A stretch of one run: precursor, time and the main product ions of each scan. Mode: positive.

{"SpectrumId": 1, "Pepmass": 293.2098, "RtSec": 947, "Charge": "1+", "ms2": {"57.0693": 680, "59.0482": 227, "100.9298": 288, "105.0339": 337, "149.1342": 397, "163.1094": 499, "165.0926": 159, "198.8981": 278, "217.0527": 999, "228.9672": 208, "247.0362": 135, "248.2018": 182, "261.0450": 123, "293.2142": 912}}

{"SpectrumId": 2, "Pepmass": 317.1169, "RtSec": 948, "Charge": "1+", "ms2": {"57.0655": 345, "75.0461": 951, "84.9600": 770, "109.0639": 140, "117.0700": 294, "149.0995": 393, "201.8032": 50, "205.9483": 175, "216.9945": 940, "226.8887": 324, "238.9287": 61, "241.1468": 615, "252.9691": 210, "262.1162": 262, "266.8466": 999, "285.1509": 267, "285.1710": 981, "287.1439": 348}}

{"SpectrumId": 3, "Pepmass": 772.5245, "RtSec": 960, "ms2": {"162.9578": 9, "209.0360": 11, "390.2508": 22, "432.1542": 18, "549.4883": 17, "630.3873": 10, "696.6511": 30, "728.9824": 8, "740.9078": 8, "750.3157": 14, "756.5771": 6, "764.0190": 6, "766.4717": 39, "766.7972": 14, "766.8396": 6, "772.5227": 999}}

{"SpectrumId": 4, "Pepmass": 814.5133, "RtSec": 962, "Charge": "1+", "ms2": {"57.0637": 52, "73.0632": 49, "87.0417": 85, "89.0579": 113, "121.0268": 62, "133.0834": 85, "146.9804": 98, "151.0842": 59, "184.0745": 832, "225.1292": 83, "235.1508": 54, "257.2133": 56, "283.2308": 88, "314.1756": 58, "343.7080": 50, "573.4818": 106, "697.4777": 227, "754.5314": 132, "756.5511": 999, "757.5539": 167, "783.7581": 77, "814.5151": 176}}

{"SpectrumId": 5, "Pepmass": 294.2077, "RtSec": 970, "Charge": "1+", "ms2": {"130.0694": 504, "130.0957": 41, "225.9124": 481, "294.2107": 999}}

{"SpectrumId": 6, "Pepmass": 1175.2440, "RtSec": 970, "ms2": {"599.1174": 476, "599.6494": 26, "1175.2471": 999}}

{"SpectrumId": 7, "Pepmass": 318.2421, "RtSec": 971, "ms2": {"141.1261": 19, "273.2215": 23, "281.1985": 42, "283.2301": 20, "286.1498": 24, "286.9322": 11, "300.1277": 36, "311.9186": 83, "318.2433": 999}}

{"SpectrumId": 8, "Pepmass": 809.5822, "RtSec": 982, "ms2": {"140.0673": 37, "184.0724": 8, "471.4833": 19, "553.3430": 29, "604.5359": 11, "626.5203": 37, "691.7825": 23, "745.4971": 6, "763.1732": 6, "764.1624": 11, "786.7742": 9, "793.3033": 30, "797.5363": 7, "803.5128": 16, "803.9615": 22, "807.0447": 7, "807.4714": 11, "809.5819": 999}}

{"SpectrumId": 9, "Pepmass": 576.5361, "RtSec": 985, "ms2": {"168.1443": 18, "284.7020": 9, "310.2103": 5, "351.2392": 22, "392.8854": 5, "512.1454": 5, "544.2077": 6, "545.0476": 11, "545.1841": 11, "560.9690": 10, "562.3627": 8, "565.3128": 8, "572.5862": 25, "574.0195": 39, "574.5248": 8, "576.5356": 999}}

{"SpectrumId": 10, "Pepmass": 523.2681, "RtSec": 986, "ms2": {"79.0876": 9, "103.0668": 65, "133.0810": 39, "194.1364": 17, "229.1444": 19, "288.9250": 13, "312.1805": 69, "312.2247": 10, "327.1928": 12, "328.7785": 9, "353.8846": 27, "363.2430": 11, "447.6629": 13, "473.9858": 11, "488.6523": 45, "491.2872": 71, "492.2894": 17, "500.1524": 8, "513.6808": 52, "520.1556": 7, "523.2707": 999}}

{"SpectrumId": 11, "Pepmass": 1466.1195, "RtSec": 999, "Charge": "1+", "ms2": {"86.0976": 39, "184.0746": 952, "617.9275": 43, "706.5361": 113, "732.5569": 389, "734.5707": 432, "746.5771": 47, "760.5801": 46, "917.6262": 63, "1466.1187": 999}}

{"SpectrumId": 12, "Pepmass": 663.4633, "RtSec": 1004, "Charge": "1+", "ms2": {"59.0490": 54, "73.0618": 44, "105.0710": 62, "209.1099": 48, "316.1744": 94, "383.1348": 128, "413.0623": 49, "439.2072": 114, "478.2740": 80, "495.2672": 836, "551.2081": 41, "551.3270": 999, "552.3319": 138, "607.3293": 49, "607.3895": 729, "608.3932": 170}}

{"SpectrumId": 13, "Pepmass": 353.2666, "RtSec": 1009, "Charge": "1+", "ms2": {"60.0816": 83, "84.9582": 103, "90.9758": 73, "95.0865": 76, "96.0896": 25, "97.0981": 47, "109.1004": 76, "113.0747": 49, "134.1064": 42, "135.0778": 44, "152.1513": 24, "153.0865": 84, "179.1401": 65, "195.1015": 45, "209.1016": 38, "220.1828": 56, "272.9946": 85, "289.1393": 34, "309.1816": 48, "319.0204": 58, "321.1862": 55, "353.2670": 999}}

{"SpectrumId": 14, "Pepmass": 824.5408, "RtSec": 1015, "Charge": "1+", "ms2": {"86.0969": 79, "98.9868": 42, "184.0731": 40, "478.3354": 51, "551.5021": 70, "573.4857": 94, "697.4824": 333, "756.5536": 999, "757.5493": 121, "778.4501": 48}}

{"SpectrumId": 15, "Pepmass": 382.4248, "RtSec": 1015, "ms2": {"183.0976": 11, "191.1780": 14, "319.0308": 27, "324.2874": 20, "333.0520": 180, "333.2682": 16, "334.0492": 12, "335.1865": 22, "350.1081": 8, "351.2173": 33, "365.7584": 32, "366.2601": 22, "367.2221": 49, "382.4265": 999}}

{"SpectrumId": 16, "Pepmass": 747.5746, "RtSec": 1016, "ms2": {"117.0915": 31, "133.0820": 12, "184.0722": 92, "209.0789": 8, "323.2238": 24, "323.2951": 13, "447.4205": 28, "575.4991": 43, "576.3170": 8, "654.4246": 15, "655.1972": 10, "660.9203": 11, "685.4370": 16, "697.9053": 15, "729.5105": 10, "735.5724": 11, "739.0447": 44, "742.7995": 43, "743.2148": 24, "743.3707": 30, "743.4074": 12, "747.5736": 999}}

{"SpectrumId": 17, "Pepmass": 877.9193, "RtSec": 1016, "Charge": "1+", "ms2": {"103.0747": 113, "197.1058": 43, "214.2523": 113, "283.2319": 52, "425.4476": 685, "426.4520": 61, "453.4777": 999, "632.6633": 75, "809.5782": 41, "862.8433": 61}}

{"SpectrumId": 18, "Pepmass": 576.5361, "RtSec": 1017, "ms2": {"67.0520": 48, "191.1301": 31, "336.7592": 35, "376.9122": 6, "448.2772": 51, "450.2489": 6, "523.2304": 17, "531.2543": 44, "544.2639": 8, "545.0705": 21, "552.8015": 10, "559.5563": 13, "572.3779": 26, "574.0950": 31, "576.5316": 999}}

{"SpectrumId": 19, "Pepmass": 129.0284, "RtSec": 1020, "ms2": {"84.9594": 84, "97.0036": 142, "100.9359": 42, "109.0252": 168, "129.0307": 999}}

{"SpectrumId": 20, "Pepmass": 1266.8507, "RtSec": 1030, "ms2": {"782.5680": 251, "783.5692": 37, "1034.6084": 13, "1159.5260": 12, "1266.8503": 999}}

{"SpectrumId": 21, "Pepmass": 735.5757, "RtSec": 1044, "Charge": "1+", "ms2": {"86.0960": 58, "184.0737": 999, "185.0774": 106, "735.5735": 100}}

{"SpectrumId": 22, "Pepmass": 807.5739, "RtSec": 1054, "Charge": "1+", "ms2": {"184.0736": 999, "185.0771": 105, "807.5735": 130}}

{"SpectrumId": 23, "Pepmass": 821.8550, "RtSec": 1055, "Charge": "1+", "ms2": {"60.0565": 42, "83.0869": 69, "86.0960": 52, "117.0908": 61, "146.9818": 117, "177.1104": 42, "184.0751": 391, "185.0710": 79, "341.3545": 673, "342.3552": 93, "363.3292": 59, "478.3271": 56, "480.4924": 82, "481.2826": 187, "481.5088": 999, "482.5156": 54, "549.4906": 52, "573.4855": 42, "649.5079": 48, "695.4625": 58, "754.5347": 502, "775.5255": 70}}

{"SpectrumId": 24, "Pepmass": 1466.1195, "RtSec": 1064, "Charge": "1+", "ms2": {"184.0739": 833, "185.0783": 39, "732.5548": 357, "733.5521": 68, "734.5689": 455, "735.5703": 60, "1466.1169": 999}}

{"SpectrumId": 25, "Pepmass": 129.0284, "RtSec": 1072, "ms2": {"68.9820": 70, "76.9942": 11, "79.0132": 9, "84.9588": 11, "85.0107": 27, "85.0273": 57, "96.9355": 35, "97.0021": 136, "100.9347": 73, "109.0241": 81, "129.0300": 999}}

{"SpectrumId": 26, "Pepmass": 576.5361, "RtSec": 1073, "ms2": {"258.8638": 6, "485.2040": 7, "521.7770": 8, "543.2495": 7, "545.8690": 9, "550.0890": 40, "555.6304": 33, "555.9607": 13, "565.9029": 7, "567.3688": 18, "574.0540": 17, "574.3789": 57, "574.4838": 11, "576.5339": 999}}

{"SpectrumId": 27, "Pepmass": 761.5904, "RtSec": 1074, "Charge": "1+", "ms2": {"184.0741": 999, "185.0777": 194, "761.5928": 120}}

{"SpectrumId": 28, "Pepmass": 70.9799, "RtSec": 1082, "ms2": {"70.5019": 35, "70.9806": 999, "71.0100": 12, "71.0487": 902, "71.0919": 9, "71.1301": 15, "71.1582": 24, "71.2422": 10}}

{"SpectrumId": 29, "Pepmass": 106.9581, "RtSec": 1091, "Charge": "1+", "ms2": {"59.0080": 356, "60.9846": 49, "68.9808": 88, "74.9309": 999, "75.0011": 779, "77.0183": 51, "78.9842": 49, "83.9560": 65, "83.9986": 77, "84.9591": 209, "88.9562": 129, "89.0171": 157}}

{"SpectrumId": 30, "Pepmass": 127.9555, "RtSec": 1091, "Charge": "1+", "ms2": {"51.9382": 537, "52.9469": 999, "55.9445": 68, "56.9633": 487, "59.0298": 417, "65.9415": 146, "78.0001": 96, "80.0174": 478, "80.0389": 54, "83.9291": 401, "84.9588": 420, "92.9999": 485, "96.9361": 256, "97.0050": 175, "97.9956": 290, "108.0135": 391, "109.0269": 477}}

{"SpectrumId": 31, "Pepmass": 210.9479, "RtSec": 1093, "ms2": {"171.9418": 184, "172.0102": 16, "176.0792": 22, "178.9622": 379, "179.1227": 43, "191.0058": 20, "192.9360": 186, "193.0090": 28, "193.0471": 80, "194.9302": 66, "201.9893": 98, "210.9486": 999}}

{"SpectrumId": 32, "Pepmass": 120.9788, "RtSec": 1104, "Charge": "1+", "ms2": {"56.9422": 136, "59.0067": 128, "60.9865": 95, "63.0042": 45, "64.9767": 65, "72.9861": 133, "75.0029": 113, "78.9854": 55, "81.9637": 62, "86.9526": 114, "88.9067": 45, "88.9527": 999, "88.9795": 131, "89.0176": 133, "92.9922": 44, "93.0131": 125, "103.0000": 76}}

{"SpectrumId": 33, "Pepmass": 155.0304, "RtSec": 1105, "ms2": {"76.9968": 42, "84.9594": 217, "95.0091": 76, "122.9294": 143, "123.0032": 999, "137.0289": 53, "139.0297": 51, "146.9410": 67, "155.0298": 451}}

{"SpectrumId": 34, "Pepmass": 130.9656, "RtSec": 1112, "ms2": {"84.9598": 999, "86.9725": 108, "98.9658": 49, "103.0042": 50, "130.9655": 373}}

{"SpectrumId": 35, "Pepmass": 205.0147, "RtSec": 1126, "ms2": {"84.9624": 45, "98.9876": 57, "124.9660": 59, "168.9930": 64, "172.9135": 65, "172.9437": 46, "172.9864": 534, "185.0047": 51, "187.0016": 999, "195.9192": 54, "205.0137": 620}}

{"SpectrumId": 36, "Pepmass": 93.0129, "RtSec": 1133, "ms2": {"60.9880": 74, "68.9816": 104, "75.0012": 73, "84.9574": 10, "90.9975": 55, "91.0123": 12, "93.0133": 999}}

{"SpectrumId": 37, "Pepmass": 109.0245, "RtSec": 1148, "ms2": {"53.9637": 12, "58.9520": 43, "76.9271": 139, "79.0122": 210, "79.0448": 17, "80.9940": 27, "84.9566": 33, "90.9800": 104, "99.9748": 65, "107.0079": 66, "109.0241": 999}}

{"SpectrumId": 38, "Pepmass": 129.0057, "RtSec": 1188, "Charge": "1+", "ms2": {"56.9418": 999, "68.9815": 739, "69.9806": 44, "72.9352": 47, "74.9288": 115, "76.9991": 86, "79.0130": 107, "83.0087": 216, "84.9610": 293, "85.0122": 89, "85.0231": 121, "97.0033": 598, "100.9331": 144, "100.9496": 46, "109.0241": 130, "110.9566": 127, "121.9622": 53}}

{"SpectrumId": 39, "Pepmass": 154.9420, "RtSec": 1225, "ms2": {"57.0712": 46, "119.0076": 49, "122.8735": 53, "122.9268": 121, "123.0033": 773, "124.9610": 85, "124.9746": 92, "127.0354": 97, "136.9327": 999, "136.9810": 140, "137.0001": 75, "154.9426": 264}}

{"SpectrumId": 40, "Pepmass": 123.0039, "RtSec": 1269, "ms2": {"60.9866": 64, "64.9974": 68, "78.9832": 93, "86.9923": 54, "90.9021": 150, "92.9919": 48, "95.0085": 345, "102.9683": 116, "104.9271": 58, "106.9656": 45, "123.0037": 999}}

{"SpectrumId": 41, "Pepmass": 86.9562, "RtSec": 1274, "ms2": {"68.9822": 999, "86.9577": 172}}

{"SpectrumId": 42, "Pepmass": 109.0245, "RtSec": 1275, "ms2": {"60.9843": 58, "76.9277": 71, "79.0147": 469, "80.9509": 39, "80.9797": 31, "80.9942": 46, "90.9034": 71, "90.9799": 148, "99.9721": 49, "107.0083": 81, "109.0246": 999}}

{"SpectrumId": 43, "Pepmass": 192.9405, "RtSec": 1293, "ms2": {"97.9467": 51, "121.0047": 31, "146.9780": 201, "161.0010": 85, "164.9676": 46, "174.8902": 100, "174.9729": 222, "174.9983": 171, "175.0172": 86, "192.9409": 999}}

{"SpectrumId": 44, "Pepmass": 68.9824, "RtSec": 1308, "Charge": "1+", "ms2": {"59.4711": 999, "59.9706": 685}}

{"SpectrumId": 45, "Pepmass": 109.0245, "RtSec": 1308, "ms2": {"58.9498": 66, "76.9283": 17, "79.0145": 127, "80.9912": 197, "81.0655": 10, "85.9306": 140, "90.9800": 126, "90.9961": 81, "109.0239": 999}}

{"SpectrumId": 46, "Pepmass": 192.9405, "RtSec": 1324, "ms2": {"84.9593": 169, "142.9902": 74, "146.9371": 60, "160.9533": 139, "160.9868": 96, "171.0011": 121, "174.9657": 35, "174.9897": 224, "175.0270": 44, "192.9421": 999}}

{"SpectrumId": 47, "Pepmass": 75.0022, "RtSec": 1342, "ms2": {"50.2021": 29, "55.0512": 46, "61.9919": 53, "62.9928": 187, "65.9764": 553, "75.0030": 999}}

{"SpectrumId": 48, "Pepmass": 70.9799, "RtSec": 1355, "ms2": {"53.0412": 104, "56.9630": 107, "70.9801": 999}}

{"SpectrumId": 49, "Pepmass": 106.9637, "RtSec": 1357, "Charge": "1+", "ms2": {"59.0067": 442, "60.9487": 50, "60.9861": 490, "70.9792": 389, "71.9860": 43, "74.9337": 41, "75.0020": 656, "75.0246": 45, "77.0178": 241, "77.0356": 62, "78.9845": 149, "78.9966": 91, "81.9645": 64, "84.9610": 70, "88.9532": 999, "88.9809": 297, "89.0171": 219}}

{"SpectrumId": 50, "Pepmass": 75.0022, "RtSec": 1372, "ms2": {"56.9660": 187, "63.0053": 12, "65.5691": 16, "65.9737": 165, "66.0013": 9, "66.4753": 90, "75.0023": 999}}

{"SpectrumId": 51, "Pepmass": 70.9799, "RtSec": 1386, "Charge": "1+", "ms2": {"56.9627": 258, "70.9799": 999}}

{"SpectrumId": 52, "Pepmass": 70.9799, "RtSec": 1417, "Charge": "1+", "ms2": {"50.9813": 999, "51.0127": 57, "68.9639": 380, "70.9787": 966}}

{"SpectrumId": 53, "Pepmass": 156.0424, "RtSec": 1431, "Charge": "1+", "ms2": {"64.9817": 417, "78.9846": 831, "79.0255": 41, "90.9486": 132, "90.9578": 34, "112.0503": 455, "116.9397": 699, "116.9798": 39, "118.9433": 261, "119.9649": 424, "120.0072": 385, "125.9641": 190, "138.9658": 165, "146.9149": 86, "156.0421": 999}}

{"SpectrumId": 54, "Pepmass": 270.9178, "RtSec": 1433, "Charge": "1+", "ms2": {"96.9950": 93, "188.9320": 188, "196.9174": 86, "204.9021": 45, "206.8961": 157, "216.9386": 76, "220.9212": 185, "224.9158": 948, "224.9468": 67, "234.8914": 128, "234.9273": 135, "252.9060": 999, "253.0035": 57}}

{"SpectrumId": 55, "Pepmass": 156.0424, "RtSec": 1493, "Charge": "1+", "ms2": {"79.9837": 363, "80.0066": 46, "84.9604": 999, "89.9673": 338, "95.0084": 452, "96.0086": 154, "96.9918": 766, "97.0130": 73, "97.0290": 43, "98.9742": 559, "103.9713": 581, "112.0544": 811, "119.9612": 500, "156.0401": 249}}

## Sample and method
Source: Mus musculus
Mass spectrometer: 6545 Q-TOF LC/MS
Study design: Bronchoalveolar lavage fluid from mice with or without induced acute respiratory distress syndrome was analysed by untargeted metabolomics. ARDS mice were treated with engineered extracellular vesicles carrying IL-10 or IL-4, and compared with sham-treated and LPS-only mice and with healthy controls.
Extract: chloroform-methanol-water (1:3:1)
Treatment: untreated control
Health: healthy
Latitude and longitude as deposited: 40.00 N, 83.02 W
Material: bronchoalveolar lavage fluid
Title: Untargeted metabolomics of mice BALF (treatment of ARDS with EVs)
